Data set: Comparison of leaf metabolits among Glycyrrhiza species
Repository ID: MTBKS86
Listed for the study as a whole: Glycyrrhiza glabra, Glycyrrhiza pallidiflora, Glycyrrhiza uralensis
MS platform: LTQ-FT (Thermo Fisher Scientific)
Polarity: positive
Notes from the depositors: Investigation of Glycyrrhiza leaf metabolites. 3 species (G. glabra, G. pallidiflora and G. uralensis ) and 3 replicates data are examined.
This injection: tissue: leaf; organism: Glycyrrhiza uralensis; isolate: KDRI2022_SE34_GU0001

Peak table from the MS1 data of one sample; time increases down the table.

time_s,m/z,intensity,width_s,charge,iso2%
2247,234.138,1.5e4,7,-,-
2249,616.310,5.3e4,8,2,-
2249,249.094,1.9e4,6,-,-
2249,550.157,1.8e4,7,-,-
2249,609.272,1.8e4,41,-,-
2249,1094.534,1.7e4,15,-,-
2249,722.273,1.6e4,7,-,-
2250,563.213,9.2e4,7,1,-
2250,700.257,9.2e4,7,1,-
2250,580.240,6.3e4,8,1,-
2250,400.166,5.9e4,6,-,-
2250,1118.727,3.3e4,64,-,-
2250,585.195,2.9e4,7,-,-
2250,647.234,2.0e4,7,-,-
2251,399.152,6.9e4,10,1,-
2251,753.356,6.1e4,7,1,-
2251,394.197,5.3e4,13,1,-
2251,394.213,4.0e4,11,-,-
2251,584.242,3.9e4,7,2,-
2251,1076.466,3.8e4,6,1,-
2251,399.158,3.7e4,10,-,-
2251,775.297,3.2e4,7,1,-
2251,770.342,2.9e4,7,1,-
2251,399.168,2.8e4,8,-,-
2251,701.282,2.7e4,8,-,-
2251,998.504,2.3e4,15,2,-
2251,625.235,2.2e4,7,-,-
2253,791.303,3.4e4,7,-,-
2253,396.154,3.0e4,13,2,-
2253,595.370,2.9e4,8,-,-
2253,398.197,2.6e4,20,-,-
2253,617.352,1.6e4,11,-,-
2253,359.170,1.6e4,14,-,-
2254,484.278,4.7e4,14,1,36
2254,289.071,3.2e4,6,-,-
2254,1029.494,2.5e4,7,-,-
2254,860.446,2.0e4,11,-,-
2256,829.386,2.9e4,10,-,-
2257,308.001,5.6e4,14,-,-
2257,376.028,4.0e4,41,-,-
2257,824.429,3.7e4,10,-,-
2257,378.025,3.2e4,27,-,-
2257,747.343,2.9e4,13,-,-
2257,551.141,2.8e4,6,-,-
2257,398.197,2.1e4,7,-,-
2258,573.264,4.3e4,7,-,-
2258,241.146,4.2e4,7,-,-
2258,241.141,2.8e4,5,-,-
2260,413.220,8.0e4,9,1,-
2260,742.387,2.4e4,17,-,-
2260,241.138,1.7e4,5,-,-
2261,666.300,2.9e4,8,-,-
2261,1331.594,2.7e4,6,1,-
2261,241.148,2.6e4,5,-,-
2262,657.349,9.1e4,10,1,-
2262,659.310,9.0e4,9,2,-
2262,477.285,7.2e4,12,-,-
2262,495.296,4.3e4,6,-,-
2262,621.328,4.3e4,10,-,-
2262,357.157,3.5e4,9,-,-
2262,311.995,2.2e4,42,-,-
2262,986.519,1.6e4,13,-,-
2264,1317.615,8.4e4,9,1,29
2264,639.310,6.8e4,10,1,-
2264,1201.603,6.5e4,8,1,-
2264,692.403,6.1e4,9,1,85
2264,376.034,2.9e4,21,-,-
2266,729.332,5.6e4,10,1,-
2266,724.377,5.1e4,10,1,-
2266,671.365,4.0e4,9,-,-
2266,729.355,3.6e4,9,-,-
2266,702.273,3.6e4,9,-,-
2266,724.400,3.3e4,8,-,-
2266,520.306,3.2e4,10,-,-
2269,450.264,9.2e4,8,1,-
2269,541.132,4.6e4,7,-,-
2270,519.150,8.6e4,8,1,-
2270,504.281,6.8e4,9,1,-
2270,285.170,4.5e4,7,-,-
2270,236.185,3.4e4,16,-,-
2270,744.318,3.2e4,8,-,-
2270,1229.599,2.5e4,8,1,-
2270,761.395,2.2e4,9,-,-
2270,412.212,2.1e4,17,-,-
2270,396.217,2.0e4,5,-,-
2270,756.439,1.8e4,8,-,-
2271,509.236,2.9e4,9,-,-
2271,325.162,2.6e4,7,-,-
2273,309.998,4.3e4,7,1,-
2274,287.058,2.0e4,7,-,-
2275,517.171,3.6e4,8,1,-
2275,413.220,3.1e4,7,-,-
2275,287.049,2.8e4,8,-,-
2275,241.146,1.7e4,8,-,-
2277,569.294,2.2e4,8,-,-
2277,303.044,1.8e4,8,-,-
2278,303.050,7.8e4,10,-,-
2279,345.061,2.3e4,8,-,-
2279,329.066,1.8e4,8,-,-
2281,573.234,1.8e4,10,-,-
2282,1287.606,4.0e4,8,1,-
2282,519.187,3.0e4,8,1,-
2282,233.148,2.1e4,7,-,-
2282,398.233,2.0e4,7,-,-
2282,644.305,1.7e4,8,2,-
2282,700.470,1.6e4,7,-,-
2284,376.028,3.5e4,6,-,-
2284,233.144,1.6e4,7,-,-
2285,309.998,4.4e4,28,-,-
2285,285.076,3.8e4,8,-,-
2285,540.613,2.8e4,46,3,-
2285,610.275,1.6e4,69,-,-
2286,380.033,9.7e4,44,-,-
2286,1099.536,5.9e4,8,1,-
2286,469.354,3.3e4,30,-,-
2286,724.376,1.9e4,10,-,-
2286,609.272,1.9e4,26,-,-
2288,688.291,8.6e4,8,-,-
2288,420.223,3.8e4,7,-,-
2288,838.446,3.7e4,19,1,-
2288,843.400,3.3e4,14,1,-
2288,425.179,2.8e4,8,-,-
2288,515.116,1.8e4,7,-,-
2289,785.397,2.0e4,8,-,-
2291,724.289,5.4e4,10,1,-
2291,351.141,4.3e4,9,2,-
2291,718.267,3.1e4,10,1,-
2291,234.097,2.7e4,6,-,-
2291,839.391,2.6e4,7,-,-
2291,839.360,2.6e4,9,-,-
2291,861.390,2.4e4,7,-,-
2291,1104.497,2.2e4,9,-,-
2291,351.162,2.0e4,9,-,-
2291,718.285,2.0e4,6,-,-
2291,839.432,2.0e4,9,-,-
2291,573.263,1.9e4,7,-,-
2291,234.106,1.9e4,6,-,-
2291,1123.596,1.7e4,57,-,-
2292,351.154,8.1e4,9,2,-
2292,484.270,6.6e4,9,1,-
2292,351.150,6.4e4,9,-,-
2292,705.306,5.4e4,9,-,-
2292,351.138,4.9e4,9,2,-
2292,351.158,3.8e4,10,2,-
2292,351.656,2.5e4,9,-,-
2292,700.257,1.6e4,9,1,-
2294,1234.431,2.8e4,6,-,-
2294,468.260,2.2e4,9,-,-
2295,356.658,3.1e4,7,-,-
2295,555.112,2.1e4,9,-,-
2295,356.653,1.9e4,6,-,-
2296,493.280,6.9e4,10,1,-
2296,710.328,6.9e4,8,2,-
2296,511.291,6.2e4,8,-,-
2296,365.154,5.9e4,8,2,-
2296,439.269,3.6e4,8,-,-
2296,356.665,2.7e4,9,-,-
2296,1299.631,2.7e4,6,1,-
2296,354.180,2.2e4,6,2,-
2296,356.670,2.0e4,11,-,-
2296,354.191,1.6e4,6,-,-
2298,583.312,5.0e4,12,-,-
2298,655.348,4.5e4,8,-,-
2298,655.304,4.3e4,8,1,-
2298,475.270,3.6e4,8,-,-
2298,673.313,3.5e4,8,-,-
2298,775.308,2.3e4,8,-,-
2298,673.361,2.1e4,8,-,-
2298,623.344,2.0e4,11,-,-
2298,673.332,1.7e4,6,-,-
2298,354.187,1.6e4,8,-,-
2300,883.435,9.6e4,8,1,-
2300,740.370,4.0e4,10,-,-
2300,705.371,3.7e4,10,-,-
2300,745.325,3.7e4,10,1,-
2300,687.360,2.8e4,10,-,-
2300,601.323,2.4e4,13,-,-
2300,740.395,2.4e4,11,-,-
2300,745.349,2.3e4,11,1,-
2300,721.417,2.2e4,11,-,-
2300,883.382,2.1e4,7,-,-
2300,797.388,1.9e4,11,-,-
2300,708.412,1.8e4,8,-,-
2301,641.315,8.8e4,11,1,-
2301,452.280,7.2e4,9,1,-
2301,797.431,6.7e4,12,1,-
2301,792.476,6.2e4,11,1,-
2301,636.360,6.0e4,9,1,-
2301,573.234,2.4e4,13,-,-
2301,739.428,1.6e4,11,-,-
2303,710.398,8.9e4,9,1,-
2303,675.360,6.5e4,7,1,-
2303,520.307,2.8e4,12,-,-
2303,595.215,1.7e4,7,-,-
2303,657.350,1.6e4,10,-,-
2304,715.353,8.0e4,9,1,-
2304,1007.415,4.8e4,7,1,-
2304,547.182,3.2e4,8,-,-
2304,513.306,1.5e4,6,-,-
2306,716.287,5.4e4,7,1,-
